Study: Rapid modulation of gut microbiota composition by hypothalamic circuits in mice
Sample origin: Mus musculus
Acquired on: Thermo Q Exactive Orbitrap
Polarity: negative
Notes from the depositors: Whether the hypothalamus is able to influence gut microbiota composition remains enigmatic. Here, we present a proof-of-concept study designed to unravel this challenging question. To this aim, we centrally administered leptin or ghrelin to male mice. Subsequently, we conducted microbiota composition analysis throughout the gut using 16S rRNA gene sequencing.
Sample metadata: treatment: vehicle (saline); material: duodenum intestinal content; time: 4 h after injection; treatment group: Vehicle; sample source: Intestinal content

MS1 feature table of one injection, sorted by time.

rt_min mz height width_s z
0.84 293.1786 4.4e5 13 -
0.84 309.1739 4.3e5 13 -
0.90 423.3483 3.3e5 20 -
0.90 361.2026 2.4e5 10 -
0.90 283.2643 1.2e5 17 -
0.90 347.1871 9.6e4 20 -
0.90 329.2701 5.0e4 27 -
0.95 401.2919 5.4e5 10 -
0.95 375.2757 5.0e5 17 1
0.95 355.3221 4.4e5 24 -
0.95 377.1985 4.3e5 13 1
0.95 393.1926 4.3e5 24 -
0.95 391.1791 4.1e5 10 -
0.95 363.1817 2.2e5 24 -
0.95 379.1766 1.4e5 17 -
0.95 379.2134 1.4e5 10 -
0.95 255.2330 1.2e5 27 -
0.95 365.2469 1.1e5 20 -
0.95 321.2437 1.1e5 17 -
0.95 407.2110 7.9e4 10 -
0.95 349.1662 6.7e4 20 -
1.01 117.0571 5.5e5 17 -
1.01 187.0985 3.8e5 20 -
1.01 349.2409 2.5e5 20 -
1.01 158.0833 1.6e5 20 -
1.01 116.0367 1.3e5 14 -
1.01 159.0674 1.2e5 20 -
1.01 365.1978 1.2e5 20 -
1.01 142.0521 9.8e4 17 -
1.01 79.9566 9.7e4 14 -
1.01 102.0207 8.6e4 33 -
1.01 79.9548 5.6e4 17 -
1.01 91.0148 4.0e4 40 -
1.01 118.0241 3.8e4 70 -
1.01 156.0676 3.5e4 40 -
1.06 510.2528 5.9e5 10 1
1.06 135.9722 5.0e5 14 -
1.06 515.2659 3.7e5 14 -
1.06 96.0099 2.4e5 14 -
1.06 124.5756 1.9e5 10 -
1.06 91.0092 1.6e5 17 -
1.06 139.0049 1.4e5 20 -
1.06 122.0010 9.4e4 13 -
1.06 453.3058 5.7e4 33 -
1.12 331.1223 5.7e5 10 -
1.12 278.1067 1.5e5 13 -
1.12 84.9437 4.1e4 20 -
1.18 148.0450 7.6e5 10 -
1.18 340.1188 5.6e5 17 1
1.18 315.1274 5.5e5 14 -
1.18 138.0209 5.1e5 17 -
1.18 185.0828 3.4e5 14 -
1.18 257.1760 3.0e5 20 -
1.18 61.9863 2.1e5 14 -
1.18 395.2081 1.8e5 20 -
1.18 137.0005 9.2e4 23 -
1.18 132.0501 8.3e4 27 -
1.18 126.0210 7.8e4 14 -
1.18 153.0317 7.6e4 27 -
1.18 82.9465 5.3e4 23 -
1.23 141.9249 6.7e5 13 -
1.23 253.1811 5.4e5 27 -
1.23 121.0056 3.2e5 13 -
1.23 281.0988 2.7e5 17 -
1.23 134.8959 2.2e5 30 -
1.23 233.1550 1.9e5 20 -
1.23 171.0674 1.7e5 20 -
1.23 118.0173 1.5e5 30 -
1.23 109.0420 1.2e5 20 -
1.23 254.0800 8.3e4 17 -
1.23 448.2187 7.9e4 17 -
1.23 110.0009 7.8e4 46 -
1.23 136.0528 7.1e4 17 -
1.23 416.2654 6.4e4 24 -
1.23 69.0095 6.2e4 20 -
1.23 110.9771 5.0e4 17 -
1.23 146.0293 3.9e4 14 -
1.29 201.1138 7.2e5 13 -
1.29 113.9900 5.5e5 20 -
1.29 218.9656 5.1e5 23 -
1.29 134.0009 3.7e5 20 -
1.29 227.1293 3.1e5 13 -
1.29 185.1191 2.8e5 13 -
1.29 79.9570 2.1e5 26 -
1.29 227.0931 1.9e5 23 -
1.29 436.2555 1.8e5 13 -
1.29 225.1136 1.4e5 10 -
1.29 220.9630 1.4e5 23 -
1.29 163.0262 7.3e4 20 -
1.29 96.9608 7.1e4 30 -
1.29 269.1390 7.0e4 17 -
1.29 126.9063 6.7e4 17 -
1.29 164.0727 5.1e4 23 -
1.35 127.0414 6.4e5 17 -
1.35 373.2594 5.6e5 20 -
1.35 287.0358 4.5e5 10 -
1.35 143.0361 3.8e5 23 -
1.35 130.0885 3.8e5 10 -
1.35 71.0139 3.5e5 10 -
1.35 113.0257 2.6e5 23 -
1.35 493.3156 2.6e5 20 -
1.35 229.0038 2.0e5 13 -
1.35 501.3211 1.9e5 10 -
1.35 387.2390 1.9e5 17 -
1.35 199.0984 1.9e5 17 -
1.35 145.0882 1.2e5 17 -
1.40 389.2548 6.4e5 10 -
1.40 144.9246 5.5e5 13 -
1.40 365.1971 3.1e5 16 -
1.40 161.0831 2.8e5 16 -
1.40 100.9346 2.7e5 23 -
1.40 283.1549 2.5e5 10 -
1.40 214.1090 2.4e5 23 -
1.40 381.1923 2.0e5 23 -
1.40 125.0257 1.6e5 10 -
1.40 94.0054 1.5e5 23 -
1.40 394.1959 1.5e5 33 -
1.40 299.1500 8.5e4 23 -
1.40 136.8929 7.4e4 36 -
1.40 137.0368 5.1e4 23 -
1.45 467.2996 7.4e5 20 -
1.45 242.1401 6.7e5 13 -
1.45 188.0937 6.5e5 10 -
1.45 216.1246 4.4e5 10 -
1.45 367.2130 4.2e5 20 -
1.45 293.1790 2.1e5 17 -
1.45 165.0316 2.0e5 19 -
1.45 191.0105 1.8e5 30 -
1.45 142.0520 1.7e5 23 -
1.45 151.0411 1.4e5 26 -
1.45 163.0413 8.8e4 30 -
1.45 122.0261 4.7e4 30 -
1.51 409.1901 6.1e5 13 -
1.51 118.9053 5.4e5 13 -
1.51 116.9084 5.1e5 13 -
1.51 391.1792 4.4e5 13 -
1.51 243.1239 3.2e5 10 -
1.51 79.9567 3.0e5 20 -
1.51 173.0465 2.7e5 29 -
1.51 183.0054 2.3e5 46 -
1.51 511.2728 2.3e5 10 -
1.51 93.0102 2.1e5 39 -
1.51 126.9526 1.8e5 10 -
1.51 159.0673 1.6e5 23 -
1.51 162.8952 1.5e5 23 -
1.51 162.9835 1.4e5 23 -
1.51 369.2287 1.4e5 33 -
1.51 171.0787 1.3e5 20 -
1.51 187.0621 1.3e5 13 -
1.56 416.2115 4.5e5 16 -
1.56 583.2945 4.3e5 13 1
1.56 188.9505 4.2e5 23 -
1.56 393.1944 4.0e5 13 -
1.56 233.0491 2.6e5 16 -
1.56 291.0906 2.2e5 16 -
1.56 449.2218 1.9e5 10 -
1.56 399.2030 1.4e5 26 -
1.56 243.9679 7.5e4 42 -
1.62 363.0182 5.8e5 16 -
1.62 383.2079 3.1e5 13 -
1.62 244.1377 1.7e5 16 -
1.62 511.3274 1.5e5 10 -
1.62 89.0351 1.1e5 13 -
1.62 90.9952 4.6e4 36 -
1.67 401.2191 7.0e5 26 -
1.67 236.0051 6.7e5 10 -
1.67 385.1871 6.1e5 16 -
1.67 261.0072 5.7e5 10 -
1.67 204.9819 2.7e5 16 -
1.67 353.0337 1.9e5 13 -
1.67 469.2807 7.9e4 36 -
1.72 426.1957 5.9e5 10 1
1.72 388.1800 4.1e5 13 -
1.72 387.2025 3.3e5 13 -
1.72 174.0781 2.5e5 10 -
1.72 139.0083 2.4e5 13 -
1.72 181.0629 2.3e5 16 -
1.72 300.0572 1.6e5 23 -
1.72 411.2029 7.1e4 32 -
1.78 133.0519 7.1e5 16 -
1.78 71.0139 6.2e5 10 -
1.78 188.0936 5.8e5 13 -
1.78 343.1765 5.0e5 10 -
1.78 84.0096 2.6e5 16 -
1.78 465.3225 2.5e5 16 -
1.78 492.2782 2.0e5 13 -
1.78 379.2130 1.8e5 26 -
1.78 229.0052 1.6e5 69 -
1.78 189.0778 1.2e5 33 -
1.83 260.1502 6.1e5 13 -
1.83 152.9875 6.0e5 10 -
1.83 159.0310 6.0e5 13 -
1.83 111.0100 5.1e5 26 -
1.83 73.0294 4.5e5 13 -
1.83 275.0351 3.8e5 19 -
1.83 374.1647 1.8e5 16 -
1.83 151.9999 4.5e4 33 -
1.89 366.1018 7.6e5 13 -
1.89 274.0388 7.2e5 10 -
1.89 480.2793 6.3e5 13 -
